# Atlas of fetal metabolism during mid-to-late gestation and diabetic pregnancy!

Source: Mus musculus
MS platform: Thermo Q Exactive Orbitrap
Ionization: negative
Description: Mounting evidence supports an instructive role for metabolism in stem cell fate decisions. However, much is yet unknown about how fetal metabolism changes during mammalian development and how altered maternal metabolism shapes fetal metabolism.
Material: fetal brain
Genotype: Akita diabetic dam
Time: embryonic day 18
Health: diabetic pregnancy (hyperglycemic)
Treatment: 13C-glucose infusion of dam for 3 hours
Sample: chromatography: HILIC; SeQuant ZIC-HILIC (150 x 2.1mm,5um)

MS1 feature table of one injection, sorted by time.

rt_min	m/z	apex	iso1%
9.91	361.0177	1.4e4	-
9.97	495.1094	1.3e5	22
9.97	423.0416	1.3e5	-
9.97	187.9946	1.0e5	-
9.97	303.0684	8.6e4	-
9.97	347.0466	7.0e4	-
9.97	325.0523	6.3e4	-
9.97	303.0595	4.1e4	-
9.97	514.1700	3.2e4	-
9.97	381.0603	2.9e4	-
9.97	341.0388	2.8e4	-
9.97	423.0286	2.6e4	-
9.97	149.0079	2.1e4	-
9.97	485.0337	1.8e4	-
9.97	88.0026	1.4e4	-
9.97	393.0782	1.4e4	-
9.97	145.0129	1.2e4	-
10.02	303.0281	9.6e4	-
10.02	288.0830	6.6e4	-
10.02	593.1572	6.1e4	-
10.02	201.1348	4.9e4	-
10.02	263.0415	3.0e4	-
10.02	182.9296	2.9e4	-
10.02	211.9956	2.8e4	-
10.02	521.0199	2.7e4	-
10.02	182.9797	2.2e4	-
10.02	330.0221	2.2e4	-
10.02	365.0449	1.7e4	-
10.08	168.9800	5.9e4	-
10.08	387.0443	3.7e4	-
10.08	195.0070	2.0e4	-
10.08	172.0241	1.9e4	-
10.08	314.9050	1.6e4	-
10.08	85.0030	1.1e4	-
10.13	271.0567	1.1e5	-
10.13	182.8994	7.7e4	-
10.13	744.0825	5.4e4	22
10.13	356.3865	3.8e4	57
10.13	371.5374	3.7e4	-
10.13	380.0143	2.7e4	-
10.13	338.0655	2.7e4	-
10.13	267.0381	2.4e4	-
10.13	505.0759	1.8e4	-
10.13	96.9439	1.5e4	-
10.19	182.9366	1.0e5	-
10.19	182.9550	7.0e4	-
10.19	569.5502	6.2e4	58
10.19	580.5401	3.4e4	-
10.19	618.5380	2.0e4	-
10.19	829.0742	2.0e4	-
10.19	122.0316	1.2e4	-
10.24	731.1012	1.3e5	26
10.24	306.0665	1.1e5	28
10.24	667.0633	9.3e4	60
10.24	649.0942	8.4e4	36
10.24	182.9878	8.4e4	-
10.24	655.1090	8.3e4	28
10.24	318.0934	5.9e4	-
10.24	175.9975	4.3e4	-
10.24	630.1175	3.4e4	-
10.24	293.5336	3.3e4	-
10.24	622.1277	3.2e4	-
10.24	633.6200	2.9e4	-
10.24	623.1263	2.8e4	-
10.24	70.3484	2.3e4	-
10.24	329.0275	2.2e4	-
10.24	333.0281	1.8e4	-
10.24	152.7871	1.8e4	-
10.24	769.0489	1.6e4	-
10.24	853.2098	1.5e4	-
10.24	690.0962	1.3e4	-
10.24	127.0136	1.3e4	-
10.24	807.0958	1.2e4	-
10.24	152.0705	1.1e4	-
10.29	259.0125	9.2e4	-
10.29	254.9811	8.4e4	-
10.29	610.1118	7.4e4	-
10.29	182.9550	7.1e4	-
10.29	298.0232	6.0e4	-
10.29	275.0879	5.4e4	-
10.29	753.0805	3.6e4	-
10.29	822.2317	3.6e4	-
10.29	140.0704	3.0e4	-
10.29	671.0777	2.7e4	-
10.29	682.1094	2.5e4	61
10.29	641.1077	2.5e4	-
10.29	184.9515	2.2e4	-
10.29	209.9750	1.8e4	-
10.29	671.1161	1.7e4	-
10.29	693.0998	1.7e4	-
10.29	308.0719	1.7e4	-
10.29	652.0983	1.3e4	-
10.35	204.9980	1.3e5	-
10.35	200.9853	9.3e4	-
10.35	262.9528	7.2e4	-
10.35	210.9714	6.3e4	-
10.35	351.0563	5.2e4	-
10.35	288.9493	4.9e4	-
10.35	304.0783	4.3e4	-
10.35	184.0603	2.7e4	-
10.35	747.0688	2.6e4	-
10.35	186.9641	2.6e4	-
10.35	185.0287	2.4e4	-
10.35	226.9410	1.8e4	-
10.35	274.0566	1.6e4	-
10.35	210.0329	1.5e4	-
10.35	677.0897	1.5e4	-
10.35	116.9816	1.4e4	-
10.41	247.0566	2.1e5	-
10.41	166.9740	1.8e5	9
10.41	244.9519	5.8e4	-
10.41	94.9916	5.4e4	-
10.41	228.0505	5.2e4	-
10.41	313.0035	4.7e4	-
10.41	229.0460	4.3e4	-
10.41	169.9841	3.5e4	-
10.41	300.0390	3.5e4	-
10.46	138.9694	1.4e5	-
10.46	365.0355	4.1e4	-
10.46	390.9807	2.2e4	-
10.46	182.9404	1.4e4	-
10.46	216.9805	1.1e4	-
10.52	348.9020	1.7e5	-
10.52	196.9222	1.2e5	-
10.52	182.8963	1.0e5	-
10.52	216.9181	8.9e4	-
10.52	401.0495	7.8e4	-
10.52	308.0474	6.2e4	-
10.52	271.9244	5.8e4	-
10.52	272.9215	5.5e4	-
10.52	272.9139	5.4e4	-
10.52	264.9422	5.0e4	-
10.52	282.9528	4.6e4	-
10.52	136.9387	4.4e4	-
10.52	330.8916	4.4e4	-
10.52	404.0427	4.2e4	-
10.52	254.9033	4.2e4	-
10.52	176.9315	3.8e4	-
10.52	232.8829	3.6e4	-
10.52	152.9164	3.4e4	-
10.52	395.0869	3.1e4	-
10.52	137.9393	2.8e4	-
10.52	97.9581	2.7e4	-
10.52	339.0261	1.8e4	-
10.52	374.8985	1.8e4	-
10.52	336.8674	1.7e4	-
10.52	134.9147	1.7e4	-
10.52	314.8954	1.6e4	-
10.52	273.0012	1.5e4	-
10.52	136.9513	1.4e4	-
10.52	224.9054	1.4e4	-
10.52	232.8924	1.1e4	-
10.58	288.9867	1.1e5	-
10.58	275.0170	8.7e4	24
10.58	158.9333	5.8e4	-
10.58	539.9821	4.2e4	-
10.58	336.0155	3.7e4	-
10.58	238.9004	2.7e4	-
10.58	192.9089	2.3e4	-
10.64	191.0904	8.1e4	-
10.64	190.9508	5.7e4	-
10.64	252.9594	3.5e4	-
10.64	602.9040	3.2e4	26
10.64	254.9906	3.1e4	-
10.64	362.0502	2.3e4	-
10.64	220.5040	2.3e4	-
10.64	290.9670	1.6e4	-
10.64	273.4642	1.5e4	-
10.64	773.1961	1.3e4	-
10.69	174.0114	2.0e5	-
10.69	175.0149	1.9e5	-
10.69	190.9472	1.2e5	-
10.69	130.0214	9.5e4	-
10.69	372.9698	9.1e4	41
10.69	183.0272	8.7e4	-
10.69	249.1445	6.7e4	-
10.69	463.9984	6.4e4	-
10.69	296.9995	5.6e4	31
10.69	526.9092	5.4e4	-
10.69	176.0184	5.4e4	-
10.69	463.9845	4.3e4	30
10.69	191.9501	4.0e4	-
10.69	192.9528	3.7e4	-
10.69	493.9446	3.3e4	-
10.69	131.0247	3.3e4	-
10.69	624.8879	3.2e4	-
10.69	128.0704	3.0e4	-
10.69	371.9739	2.9e4	-
10.69	374.9765	2.8e4	-
10.69	520.9059	2.8e4	-
10.69	191.0371	2.7e4	-
10.69	193.0153	2.4e4	-
10.69	473.4727	2.3e4	-
10.69	182.9473	1.9e4	-
10.69	191.0010	1.9e4	-
10.69	191.0561	1.9e4	-
10.69	191.0045	1.8e4	-
10.69	265.4668	1.8e4	-
10.69	187.1442	1.8e4	-
10.69	522.9400	1.7e4	-
